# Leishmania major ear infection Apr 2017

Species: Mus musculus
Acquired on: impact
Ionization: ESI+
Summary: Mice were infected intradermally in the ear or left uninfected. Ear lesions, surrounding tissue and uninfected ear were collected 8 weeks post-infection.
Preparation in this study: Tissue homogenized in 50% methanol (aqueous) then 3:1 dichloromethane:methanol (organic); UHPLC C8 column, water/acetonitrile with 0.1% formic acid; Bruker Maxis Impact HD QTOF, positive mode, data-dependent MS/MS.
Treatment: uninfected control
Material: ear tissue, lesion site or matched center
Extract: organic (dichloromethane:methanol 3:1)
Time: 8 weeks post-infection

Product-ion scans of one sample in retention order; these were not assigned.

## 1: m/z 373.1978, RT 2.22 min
84.052[0.84] 84.089[0.96] 86.104[1.00] 88.049[0.18] 103.063[0.20] 110.077[0.74] 115.093[0.22] 120.084[0.54] 129.071[0.22] 129.108[0.52] 130.100[0.20] 133.066[0.19] 175.119[0.25] 186.127[0.19]

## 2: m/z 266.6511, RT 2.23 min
83.067[0.19] 84.052[0.15] 84.087[1.00] 85.090[0.18] 86.102[0.28] 93.049[0.13] 95.068[0.14] 110.078[0.32] 120.088[0.30] 129.111[0.25] 130.073[0.30] 132.085[0.55] 158.096[0.19] 162.065[0.15]

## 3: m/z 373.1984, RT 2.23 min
84.051[0.86] 84.088[1.00] 86.103[0.69] 103.060[0.32] 110.077[0.92] 120.086[0.97] 129.106[0.33] 130.095[0.20] 147.115[0.15] 157.139[0.16] 175.120[0.22] 185.096[0.16] 215.142[0.15] 354.888[0.20]

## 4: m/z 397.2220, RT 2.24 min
84.051[0.32] 84.088[1.00] 86.103[0.84] 87.062[0.13] 102.059[0.13] 110.078[0.72] 111.081[0.14] 120.086[0.26] 129.108[0.34] 130.070[0.13] 147.120[0.13] 157.064[0.12] 175.071[0.14] 201.126[0.13]

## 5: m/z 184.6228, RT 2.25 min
81.053[0.08] 82.059[0.05] 83.067[0.19] 84.089[0.06] 84.968[0.14] 93.051[0.20] 95.067[0.08] 102.975[0.06] 110.078[1.00] 111.061[0.04] 124.980[0.04] 142.989[0.15] 143.994[0.06] 174.992[0.14]

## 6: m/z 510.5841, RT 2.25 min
84.052[0.29] 84.088[0.45] 85.092[0.10] 86.104[0.53] 91.061[0.15] 102.062[0.15] 110.078[1.00] 111.081[0.10] 119.056[0.16] 120.087[0.20] 129.107[0.18] 136.081[0.45] 175.124[0.10] 195.091[0.15]

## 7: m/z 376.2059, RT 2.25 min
84.051[0.42] 84.087[1.00] 86.103[0.48] 102.061[0.18] 103.061[0.18] 110.078[0.52] 120.087[0.73] 127.095[0.13] 129.109[0.34] 130.091[0.18] 144.087[0.16] 157.115[0.11] 167.088[0.13] 175.121[0.15]

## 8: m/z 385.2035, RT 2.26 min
84.051[0.22] 84.089[1.00] 85.092[0.14] 86.104[0.68] 93.053[0.14] 110.077[0.63] 113.073[0.12] 120.086[0.35] 129.108[0.35] 130.071[0.14] 167.099[0.10] 177.126[0.13] 187.112[0.11] 244.168[0.11]

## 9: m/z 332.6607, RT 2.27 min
83.067[0.16] 84.051[0.17] 84.087[0.32] 86.104[0.44] 91.061[0.34] 103.061[0.18] 110.077[1.00] 119.056[0.09] 120.088[0.58] 136.082[0.57] 156.081[0.49] 174.096[0.11] 235.121[0.19] 253.135[0.09]

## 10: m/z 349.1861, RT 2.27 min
84.052[0.07] 84.088[0.24] 85.090[0.06] 86.104[0.17] 93.050[0.11] 103.064[0.07] 110.077[0.59] 119.054[0.07] 120.085[0.18] 130.073[0.08] 186.939[0.06] 201.127[0.06] 248.954[0.06] 349.184[1.00]

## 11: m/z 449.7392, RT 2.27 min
83.065[0.06] 84.052[0.23] 84.088[0.29] 86.103[0.20] 95.066[0.07] 103.061[0.18] 110.079[0.26] 119.054[0.05] 120.087[1.00] 121.089[0.11] 129.108[0.11] 130.093[0.06] 136.081[0.16] 147.120[0.06]

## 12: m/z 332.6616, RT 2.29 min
84.072[0.14] 84.089[0.28] 86.104[0.90] 91.060[0.24] 97.013[0.29] 110.077[1.00] 120.087[0.98] 128.114[0.17] 136.081[0.56] 146.060[0.15] 156.080[0.48] 177.075[0.15] 192.111[0.16] 243.047[0.14]

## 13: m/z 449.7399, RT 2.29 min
84.051[0.22] 84.088[0.33] 86.104[0.45] 102.061[0.09] 103.061[0.21] 110.078[0.24] 119.053[0.14] 120.087[1.00] 121.092[0.11] 129.107[0.32] 136.083[0.13] 141.112[0.14] 164.042[0.08] 446.260[0.11]

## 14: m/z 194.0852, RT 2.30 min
76.046[0.11] 91.061[1.00] 92.064[0.08] 101.993[0.03] 103.013[0.03] 106.019[0.03] 107.054[0.05] 118.953[0.03] 132.006[0.03] 135.050[0.14] 136.103[0.03] 165.015[0.05] 176.063[0.03] 194.085[0.04]

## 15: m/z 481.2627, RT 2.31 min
84.052[0.07] 84.087[0.27] 85.092[0.02] 86.103[0.15] 94.062[0.03] 102.060[0.03] 110.079[0.11] 112.089[0.03] 116.075[0.03] 120.087[0.09] 129.105[0.09] 143.087[0.03] 328.167[0.03] 481.264[1.00]

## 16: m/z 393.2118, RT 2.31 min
83.066[0.14] 84.052[0.25] 84.087[0.38] 86.104[0.32] 88.047[0.18] 95.067[0.12] 103.063[0.12] 110.079[0.30] 116.076[0.14] 120.086[0.76] 121.095[0.10] 129.108[0.17] 136.081[0.16] 393.207[1.00]

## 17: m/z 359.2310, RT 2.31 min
84.051[0.25] 84.086[0.21] 86.103[1.00] 103.060[0.27] 107.063[0.19] 110.029[0.18] 110.078[0.40] 111.085[0.17] 130.090[0.17] 141.111[0.24] 143.119[0.16] 226.123[0.15] 260.119[0.16] 300.056[0.17]

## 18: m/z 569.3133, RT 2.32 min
84.052[0.17] 84.088[0.22] 86.104[0.36] 103.060[0.05] 110.078[0.13] 111.026[0.05] 120.087[0.11] 129.108[0.09] 131.088[0.05] 136.085[0.07] 177.073[0.08] 183.156[0.05] 187.070[0.05] 569.316[1.00]

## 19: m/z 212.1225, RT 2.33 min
79.029[0.22] 79.065[0.16] 84.967[1.00] 91.059[0.20] 94.069[0.23] 95.057[0.33] 101.035[0.14] 105.052[0.26] 119.069[0.69] 133.984[0.33] 142.096[0.14] 142.987[0.41] 193.125[0.13] 212.122[0.33]

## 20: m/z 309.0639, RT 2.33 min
82.051[0.11] 84.088[0.20] 86.103[0.36] 90.957[0.14] 93.053[0.12] 95.074[0.15] 107.051[0.10] 120.088[0.20] 133.014[0.10] 135.087[0.12] 229.053[0.12] 263.095[0.11] 270.917[0.13] 309.065[1.00]

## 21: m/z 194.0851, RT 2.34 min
91.061[1.00] 92.065[0.15] 105.050[0.05] 107.060[0.06] 109.028[0.06] 110.035[0.05] 120.089[0.05] 125.021[0.05] 131.087[0.05] 135.049[0.27] 150.091[0.13] 151.099[0.09] 178.134[0.05] 181.075[0.05]

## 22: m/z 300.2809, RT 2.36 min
81.078[0.23] 83.093[0.46] 84.088[0.71] 86.104[0.31] 134.075[0.23] 140.148[0.54] 153.093[0.30] 209.155[1.00] 235.169[0.80] 259.162[0.25] 261.183[0.28] 263.734[0.19] 275.202[0.30] 300.283[0.34]

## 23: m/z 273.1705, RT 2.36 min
81.083[0.13] 83.069[0.10] 91.060[0.13] 129.108[0.10] 134.952[0.10] 152.054[0.10] 169.128[0.10] 175.055[0.10] 178.021[0.11] 191.107[0.10] 216.941[0.23] 234.953[0.40] 257.114[0.10] 273.170[1.00]

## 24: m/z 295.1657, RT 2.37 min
79.060[0.14] 81.078[0.07] 91.059[0.09] 93.051[0.32] 95.065[0.17] 121.046[0.90] 122.049[0.15] 139.055[1.00] 161.086[0.08] 173.016[0.07] 182.088[0.09] 236.069[0.07] 237.110[0.10] 295.166[0.43]

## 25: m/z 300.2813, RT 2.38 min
81.075[0.37] 84.087[0.29] 111.073[0.30] 117.074[0.27] 134.074[0.23] 139.078[0.27] 140.149[0.34] 173.012[0.32] 179.106[0.30] 209.152[0.75] 212.922[0.20] 235.168[1.00] 275.199[0.33] 300.279[0.41]

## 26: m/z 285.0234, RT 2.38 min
80.057[0.06] 92.056[1.00] 93.060[0.06] 108.051[0.59] 109.054[0.05] 110.067[0.12] 120.062[0.06] 123.085[0.04] 124.091[0.04] 130.021[0.05] 144.087[0.04] 156.017[0.15] 225.028[0.04] 285.026[0.05]

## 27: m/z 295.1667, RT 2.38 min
84.086[0.12] 87.053[0.12] 91.061[0.11] 93.051[0.22] 95.067[0.18] 111.053[0.08] 113.012[0.08] 121.046[0.57] 121.090[0.10] 129.107[0.10] 137.053[0.15] 139.056[1.00] 293.143[0.13] 295.167[0.23]

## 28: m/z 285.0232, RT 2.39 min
79.063[0.05] 80.058[0.14] 81.077[0.07] 92.056[1.00] 93.060[0.08] 108.050[0.70] 110.065[0.19] 111.051[0.04] 120.062[0.04] 130.023[0.09] 156.016[0.27] 178.018[0.05] 195.983[0.06] 236.999[0.12]

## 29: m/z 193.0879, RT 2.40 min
91.062[0.83] 104.127[0.27] 107.038[0.28] 107.057[0.38] 107.074[0.40] 108.089[1.00] 109.094[0.33] 115.018[0.27] 134.065[0.57] 135.050[0.47] 136.955[0.41] 149.087[0.31] 150.095[0.50] 168.899[0.43]

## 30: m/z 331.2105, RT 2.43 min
81.078[0.35] 85.035[0.52] 86.104[0.20] 91.060[0.28] 93.050[0.29] 93.076[0.18] 121.044[0.86] 123.087[0.23] 139.054[0.37] 166.950[0.31] 184.961[0.42] 202.971[0.33] 216.977[0.23] 331.211[1.00]

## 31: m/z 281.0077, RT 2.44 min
86.998[0.09] 97.014[0.09] 115.020[0.06] 120.087[0.09] 121.044[0.15] 139.051[0.07] 151.020[0.07] 165.027[0.07] 177.017[0.68] 179.029[0.08] 193.975[0.15] 235.003[1.00] 236.001[0.12] 281.005[0.20]

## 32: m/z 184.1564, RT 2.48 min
81.080[0.22] 83.057[0.16] 83.094[0.18] 85.074[0.16] 98.989[0.23] 102.096[0.17] 110.081[0.14] 113.969[0.13] 116.976[0.32] 122.038[0.18] 128.993[0.21] 142.992[0.15] 156.143[1.00] 184.154[0.29]

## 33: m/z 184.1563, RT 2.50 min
79.062[0.20] 84.965[0.20] 91.062[0.23] 93.078[0.17] 95.018[0.17] 97.976[0.28] 100.083[0.74] 102.097[0.44] 113.971[0.28] 116.975[0.19] 145.021[0.23] 154.116[0.34] 156.142[1.00] 157.144[0.25]

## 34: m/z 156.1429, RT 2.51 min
85.033[0.10] 86.010[0.23] 87.008[0.09] 88.974[0.10] 95.017[1.00] 96.016[0.13] 97.011[0.14] 97.039[0.09] 97.997[0.09] 104.022[0.14] 116.971[0.20] 122.029[0.09] 125.007[0.09] 141.014[0.09]

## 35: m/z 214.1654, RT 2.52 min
77.011[0.30] 79.028[1.00] 80.056[0.20] 84.967[0.74] 95.023[0.43] 102.974[0.26] 109.106[0.33] 117.082[0.53] 119.091[0.19] 127.064[0.16] 155.133[0.18] 184.052[0.20] 191.150[0.16] 193.037[0.15]

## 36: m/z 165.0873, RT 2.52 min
84.966[1.00] 86.012[0.10] 95.016[0.52] 96.014[0.25] 102.983[0.11] 103.012[0.23] 120.087[0.12] 120.983[0.22] 121.091[0.22] 124.088[0.10] 127.058[0.11] 130.071[0.11] 142.968[0.10] 145.079[0.15]

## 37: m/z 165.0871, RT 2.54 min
79.003[0.08] 79.028[0.08] 79.064[0.10] 84.967[1.00] 85.996[0.11] 86.010[0.23] 95.015[0.40] 102.978[0.11] 103.996[0.09] 119.059[0.08] 124.096[0.11] 130.041[0.09] 132.044[0.10] 160.025[0.08]

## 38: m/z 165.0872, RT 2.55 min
77.006[0.23] 83.067[0.10] 84.967[1.00] 91.061[0.17] 95.017[0.39] 96.017[0.13] 102.974[0.18] 103.005[0.15] 104.019[0.17] 107.024[0.11] 107.082[0.13] 120.986[0.22] 137.070[0.12] 143.082[0.11]

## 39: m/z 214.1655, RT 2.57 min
75.035[0.20] 79.029[1.00] 79.059[0.15] 84.967[0.49] 89.049[0.15] 91.061[0.13] 93.073[0.12] 95.022[0.14] 95.091[0.22] 102.975[0.21] 117.077[0.19] 120.986[0.15] 143.993[0.13] 187.036[0.12]

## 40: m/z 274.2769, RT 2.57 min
88.084[0.14] 95.056[0.04] 95.093[0.08] 106.091[0.11] 115.004[0.03] 116.086[0.04] 124.011[0.04] 154.973[0.06] 157.022[0.04] 187.005[0.04] 203.944[0.04] 234.950[0.09] 256.264[0.05] 274.278[1.00]

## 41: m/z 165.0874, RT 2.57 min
77.994[0.13] 84.967[1.00] 86.010[0.25] 91.065[0.10] 95.058[0.17] 97.009[0.12] 102.980[0.34] 103.984[0.11] 107.095[0.12] 120.986[0.18] 123.047[0.20] 124.094[0.11] 128.065[0.12] 136.081[0.18]

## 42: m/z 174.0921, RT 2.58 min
77.005[0.13] 80.998[0.10] 86.011[0.47] 95.015[1.00] 97.031[0.12] 99.008[0.13] 104.016[0.12] 106.027[0.15] 114.953[0.10] 116.976[0.13] 119.967[0.09] 122.023[0.22] 140.989[0.16] 152.993[0.10]

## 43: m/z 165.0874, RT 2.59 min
84.966[1.00] 91.059[0.08] 92.954[0.08] 93.076[0.12] 95.016[0.53] 102.024[0.12] 102.977[0.36] 104.020[0.13] 109.005[0.08] 112.020[0.07] 125.991[0.07] 130.064[0.08] 135.981[0.08] 163.003[0.09]

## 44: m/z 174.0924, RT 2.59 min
77.007[0.09] 86.012[0.17] 95.016[1.00] 100.980[0.13] 102.026[0.10] 122.022[0.09] 130.056[0.12] 132.013[0.10] 133.065[0.09] 142.011[0.07] 142.075[0.13] 151.078[0.09] 155.035[0.07] 167.015[0.07]

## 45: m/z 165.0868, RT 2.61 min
75.020[0.09] 77.005[0.09] 79.026[0.09] 79.062[0.18] 84.023[0.09] 84.053[0.09] 84.967[1.00] 86.016[0.11] 95.012[0.24] 102.976[0.15] 103.012[0.09] 111.046[0.09] 126.061[0.11] 133.989[0.10]

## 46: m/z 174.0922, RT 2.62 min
74.982[0.06] 79.026[0.16] 86.012[0.26] 87.012[0.07] 95.016[1.00] 99.009[0.08] 102.024[0.12] 103.015[0.10] 111.026[0.07] 127.005[0.12] 142.074[0.13] 150.975[0.08] 151.078[0.16] 152.992[0.09]

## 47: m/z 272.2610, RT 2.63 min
79.062[0.32] 81.077[0.46] 82.072[0.28] 83.093[0.17] 91.060[0.08] 93.076[0.08] 95.091[0.09] 105.050[0.11] 224.240[0.22] 226.257[0.08] 236.244[0.11] 254.251[1.00] 255.253[0.14] 256.264[0.11]

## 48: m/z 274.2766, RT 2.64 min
79.061[0.59] 81.077[0.86] 82.074[0.22] 83.093[0.30] 95.091[0.33] 109.106[0.15] 212.240[0.18] 226.258[0.86] 238.252[0.19] 254.250[0.18] 255.253[0.35] 256.266[1.00] 257.265[0.21] 274.276[0.84]

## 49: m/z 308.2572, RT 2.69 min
92.057[1.00] 95.091[0.21] 108.051[0.25] 110.042[0.14] 110.066[0.15] 115.999[0.16] 119.096[0.14] 124.094[0.14] 133.111[0.14] 141.042[0.21] 150.981[0.15] 156.021[0.30] 156.079[0.47] 231.091[0.16]

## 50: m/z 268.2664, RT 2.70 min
79.061[0.15] 81.079[0.14] 82.071[0.18] 83.094[0.12] 91.062[0.16] 93.075[0.07] 95.092[0.14] 109.108[0.08] 238.255[0.22] 239.261[0.06] 240.271[0.07] 250.254[0.16] 251.264[0.04] 268.266[1.00]

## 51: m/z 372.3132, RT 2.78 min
84.090[0.08] 84.964[0.04] 85.036[1.00] 85.107[0.05] 86.039[0.12] 95.092[0.05] 103.050[0.04] 120.029[0.03] 153.050[0.04] 180.964[0.05] 268.266[0.44] 269.272[0.07] 313.244[0.08] 372.318[0.13]

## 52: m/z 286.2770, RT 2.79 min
79.062[0.52] 81.077[0.50] 82.074[0.55] 83.093[0.32] 93.077[0.25] 95.092[0.20] 238.256[0.39] 240.277[0.39] 252.272[0.25] 254.288[0.21] 255.293[0.20] 268.265[1.00] 270.281[0.28] 284.300[0.77]

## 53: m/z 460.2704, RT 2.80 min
79.061[0.04] 91.061[0.15] 99.050[0.04] 105.076[0.11] 107.092[0.62] 108.096[0.07] 119.091[1.00] 120.094[0.14] 129.060[0.08] 135.085[0.46] 136.088[0.06] 281.142[0.06] 415.210[0.16] 460.265[0.07]

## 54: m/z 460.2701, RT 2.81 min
83.059[0.04] 91.059[0.06] 107.092[0.44] 111.049[0.03] 119.067[0.05] 119.091[1.00] 120.094[0.10] 125.007[0.04] 129.062[0.03] 133.067[0.03] 135.085[0.28] 184.080[0.04] 415.213[0.13] 460.272[0.09]

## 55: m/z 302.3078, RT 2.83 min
79.062[0.09] 81.078[0.17] 82.073[0.08] 83.093[0.10] 91.061[1.00] 95.092[0.19] 109.109[0.08] 212.240[0.13] 254.287[0.21] 282.281[0.19] 283.283[0.08] 284.296[0.40] 285.301[0.12] 302.310[0.13]

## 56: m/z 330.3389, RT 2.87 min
88.082[0.15] 91.062[0.01] 95.090[0.01] 97.113[0.01] 102.097[0.05] 106.093[0.08] 151.027[0.01] 154.951[0.01] 274.834[0.01] 309.969[0.01] 312.329[0.08] 313.334[0.03] 314.313[0.02] 330.339[1.00]

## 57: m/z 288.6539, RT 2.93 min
86.103[0.69] 98.991[0.23] 104.113[0.62] 125.005[0.49] 131.007[0.18] 136.937[0.64] 154.947[0.64] 172.957[0.58] 184.078[1.00] 190.967[0.50] 216.981[0.24] 228.982[0.27] 240.106[0.23] 270.285[0.18]

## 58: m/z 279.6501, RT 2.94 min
81.077[0.36] 86.104[0.56] 98.990[0.22] 104.113[0.77] 112.999[0.19] 118.925[0.23] 125.006[0.48] 136.936[0.53] 149.015[0.21] 154.947[0.60] 172.955[0.87] 184.076[0.59] 190.968[1.00] 198.971[0.34]

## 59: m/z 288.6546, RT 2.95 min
86.103[0.69] 104.113[1.00] 118.928[0.25] 125.005[0.53] 131.007[0.27] 136.936[0.83] 154.946[0.84] 172.954[0.79] 184.077[0.99] 190.966[0.78] 198.971[0.34] 210.972[0.24] 216.983[0.33] 228.981[0.26]

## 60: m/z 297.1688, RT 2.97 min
86.103[0.71] 98.993[0.32] 102.096[0.45] 104.112[1.00] 113.000[0.30] 136.936[0.36] 154.946[0.51] 172.956[0.42] 182.997[0.26] 184.078[0.45] 190.927[0.34] 190.967[0.59] 213.943[0.24] 216.977[0.26]

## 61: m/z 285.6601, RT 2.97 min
86.104[0.60] 104.113[0.97] 118.925[0.22] 125.005[0.37] 131.007[0.28] 136.936[0.72] 149.018[0.17] 154.946[0.87] 172.957[0.72] 184.077[0.56] 190.967[1.00] 198.974[0.28] 210.973[0.21] 216.983[0.39]

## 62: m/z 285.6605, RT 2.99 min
86.104[0.59] 104.113[1.00] 112.995[0.25] 118.926[0.23] 125.004[0.21] 136.935[0.59] 154.948[0.88] 172.958[0.89] 180.962[0.25] 184.078[0.65] 190.966[0.83] 198.972[0.25] 210.973[0.18] 216.983[0.32]

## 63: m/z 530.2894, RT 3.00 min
79.062[0.92] 81.078[0.27] 86.103[0.61] 91.062[1.00] 93.077[0.46] 95.092[0.39] 104.114[0.75] 105.075[0.32] 107.092[0.19] 119.091[0.26] 133.105[0.22] 184.079[0.42] 389.271[0.46] 389.308[0.20]

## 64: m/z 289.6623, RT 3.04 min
79.061[0.26] 86.104[0.50] 102.098[0.32] 104.114[0.94] 112.997[0.26] 118.926[0.53] 125.005[0.57] 136.937[0.62] 154.948[0.63] 172.957[0.72] 184.079[1.00] 190.968[0.82] 199.938[0.25] 216.981[0.52]

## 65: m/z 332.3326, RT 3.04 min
91.061[1.00] 92.064[0.04] 240.273[0.25] 241.278[0.03] 332.334[0.28]

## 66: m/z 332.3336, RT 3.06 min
91.061[1.00] 92.065[0.05] 240.272[0.20] 241.273[0.02] 330.336[0.02] 332.332[0.28]

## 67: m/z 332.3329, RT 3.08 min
79.064[0.03] 81.078[0.03] 83.094[0.03] 86.103[0.05] 91.061[1.00] 92.064[0.06] 118.926[0.03] 136.935[0.02] 140.992[0.03] 172.958[0.03] 184.085[0.02] 240.271[0.28] 241.273[0.05] 332.332[0.25]

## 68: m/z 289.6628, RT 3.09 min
86.103[0.99] 93.076[0.27] 104.114[0.79] 116.988[0.28] 118.925[0.29] 125.006[0.85] 136.934[0.37] 149.014[0.41] 154.945[1.00] 158.942[0.29] 172.955[0.82] 184.080[0.52] 190.964[0.85] 228.981[0.53]

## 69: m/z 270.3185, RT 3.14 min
83.093[0.04] 85.107[0.09] 102.932[0.04] 118.926[0.03] 128.987[0.03] 136.936[0.20] 154.946[0.19] 172.959[0.09] 174.993[0.03] 190.967[0.21] 206.009[0.02] 214.864[0.02] 230.992[0.02] 270.318[1.00]

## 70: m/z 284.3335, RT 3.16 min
81.078[0.09] 118.932[0.10] 125.007[0.09] 136.935[0.15] 143.069[0.09] 154.946[0.15] 172.959[0.24] 174.993[0.10] 184.077[0.13] 190.967[0.18] 198.973[0.14] 200.953[0.09] 216.981[0.12] 284.334[1.00]

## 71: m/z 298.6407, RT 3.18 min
94.952[0.15] 102.096[0.20] 118.927[0.20] 136.935[0.94] 154.947[1.00] 172.956[0.79] 190.967[0.82] 192.958[0.24] 197.987[0.15] 210.971[0.26] 216.981[0.21] 228.983[0.48] 264.273[0.15] 282.285[0.15]

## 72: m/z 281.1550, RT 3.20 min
86.104[0.25] 104.114[0.42] 118.925[0.19] 125.007[0.28] 136.937[0.73] 149.017[0.13] 154.947[0.76] 172.957[0.89] 180.959[0.20] 184.079[0.44] 190.967[1.00] 210.972[0.19] 216.983[0.21] 228.982[0.22]

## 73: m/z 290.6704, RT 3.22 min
86.104[0.71] 102.099[0.38] 104.112[0.38] 118.923[0.36] 125.007[0.33] 131.007[0.32] 136.934[0.46] 148.040[0.25] 149.013[0.30] 172.958[0.58] 184.073[1.00] 199.946[0.34] 208.976[0.29] 264.963[0.26]

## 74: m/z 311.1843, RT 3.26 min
86.104[1.00] 98.991[0.38] 104.113[0.50] 112.998[0.35] 119.980[0.46] 136.942[0.46] 149.017[0.31] 172.953[0.31] 175.001[0.34] 184.077[0.93] 190.972[0.36] 199.919[0.36] 208.935[0.36] 231.953[0.46]

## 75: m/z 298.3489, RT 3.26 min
98.990[0.19] 104.115[0.40] 118.929[0.15] 125.004[0.20] 136.937[0.57] 154.948[0.75] 172.958[0.82] 184.076[0.19] 190.966[0.78] 198.972[0.20] 216.982[0.27] 231.059[0.14] 248.935[0.17] 298.350[1.00]

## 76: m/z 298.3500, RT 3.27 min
86.103[0.51] 95.095[0.19] 104.113[0.13] 105.074[0.22] 115.974[0.13] 136.935[0.73] 154.944[0.45] 172.958[1.00] 184.076[0.28] 190.965[0.73] 210.974[0.18] 216.985[0.25] 228.984[0.15] 298.349[0.50]

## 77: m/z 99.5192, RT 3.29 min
86.026[0.38] 88.010[0.61] 89.010[0.35] 92.956[0.94] 97.018[1.00] 97.943[0.22] 98.013[0.28]

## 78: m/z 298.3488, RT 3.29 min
81.078[0.17] 110.967[0.11] 154.942[0.19] 172.957[0.41] 176.946[0.15] 179.063[0.10] 180.979[0.10] 184.077[0.20] 190.966[0.62] 197.136[0.10] 246.998[0.11] 265.229[0.11] 282.283[0.20] 298.349[1.00]

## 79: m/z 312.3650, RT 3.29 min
104.114[0.20] 108.052[0.07] 110.981[0.09] 125.005[0.06] 136.937[0.14] 165.005[0.07] 172.956[0.17] 176.924[0.06] 184.078[0.13] 187.943[0.08] 190.967[0.10] 246.991[0.08] 272.991[0.08] 312.366[1.00]

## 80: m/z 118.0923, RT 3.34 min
76.939[0.38] 78.940[0.11] 87.968[0.10] 94.951[0.21] 96.998[0.11] 112.949[0.09] 118.092[1.00]

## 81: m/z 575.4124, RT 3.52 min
79.059[0.03] 86.104[0.06] 106.054[0.03] 121.034[0.02] 136.933[0.02] 138.043[0.02] 154.944[0.03] 184.077[0.11] 217.936[0.03] 234.989[0.03] 332.869[0.04] 370.237[0.03] 504.347[0.03] 575.416[1.00]

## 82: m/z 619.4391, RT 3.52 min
86.102[0.11] 93.082[0.04] 95.087[0.03] 98.991[0.03] 121.003[0.03] 125.005[0.10] 184.077[0.36] 228.984[0.03] 241.891[0.03] 354.306[0.03] 425.305[0.04] 439.349[0.06] 493.831[0.03] 619.439[1.00]

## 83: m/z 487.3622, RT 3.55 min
136.933[0.08] 184.081[0.07] 212.920[0.04] 249.906[0.04] 261.104[0.05] 264.962[0.03] 289.716[0.03] 313.281[0.13] 319.220[0.03] 423.187[0.04] 427.198[0.04] 441.678[0.03] 479.209[0.03] 487.364[1.00]

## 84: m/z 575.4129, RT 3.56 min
86.102[0.11] 95.093[0.06] 98.994[0.07] 125.006[0.05] 136.938[0.08] 138.993[0.04] 154.944[0.06] 155.018[0.04] 184.080[0.10] 190.967[0.07] 337.207[0.04] 506.392[0.06] 518.754[0.04] 575.414[1.00]

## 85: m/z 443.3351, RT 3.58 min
86.103[0.16] 93.075[0.05] 94.072[0.05] 109.110[0.05] 118.927[0.05] 136.937[0.16] 162.955[0.07] 172.961[0.07] 180.962[0.06] 184.079[0.09] 190.965[0.22] 191.006[0.08] 264.268[0.04] 443.338[1.00]

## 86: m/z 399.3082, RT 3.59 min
86.103[0.21] 87.112[0.05] 105.118[0.06] 119.022[0.06] 125.007[0.05] 172.955[0.08] 184.078[0.16] 190.964[0.09] 331.227[0.05] 337.210[0.07] 339.222[0.11] 357.237[0.06] 358.232[0.05] 399.311[1.00]

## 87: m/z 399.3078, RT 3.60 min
84.967[0.11] 86.103[0.32] 98.988[0.18] 125.005[0.33] 136.936[0.27] 154.949[0.11] 157.024[0.11] 172.958[0.17] 184.076[0.17] 190.967[0.18] 216.986[0.20] 337.202[0.11] 339.241[0.12] 399.308[1.00]

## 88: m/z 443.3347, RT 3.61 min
81.075[0.07] 104.117[0.07] 118.925[0.08] 125.003[0.09] 128.988[0.07] 136.934[0.11] 154.946[0.15] 163.023[0.10] 172.958[0.14] 184.077[0.11] 190.966[0.12] 226.097[0.08] 242.286[0.07] 443.336[1.00]

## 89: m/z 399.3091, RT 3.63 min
95.089[0.11] 98.991[0.16] 129.024[0.11] 136.937[0.15] 154.947[0.19] 157.019[0.11] 172.954[0.11] 185.088[0.11] 190.966[0.15] 339.221[0.15] 363.348[0.12] 378.792[0.14] 387.150[0.12] 399.311[1.00]

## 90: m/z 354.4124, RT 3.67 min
83.090[0.09] 88.046[0.13] 136.940[0.13] 149.013[0.09] 172.955[0.24] 190.966[0.41] 210.975[0.10] 217.078[0.11] 235.090[0.11] 259.128[0.10] 276.968[0.10] 284.144[0.10] 337.215[0.11] 354.410[1.00]

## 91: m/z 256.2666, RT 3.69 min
77.950[0.10] 78.943[0.08] 86.104[0.10] 88.082[0.38] 89.091[0.12] 109.107[0.09] 130.949[0.09] 135.968[0.08] 136.937[0.09] 140.931[0.10] 185.934[0.09] 208.890[0.09] 252.950[0.15] 256.269[1.00]
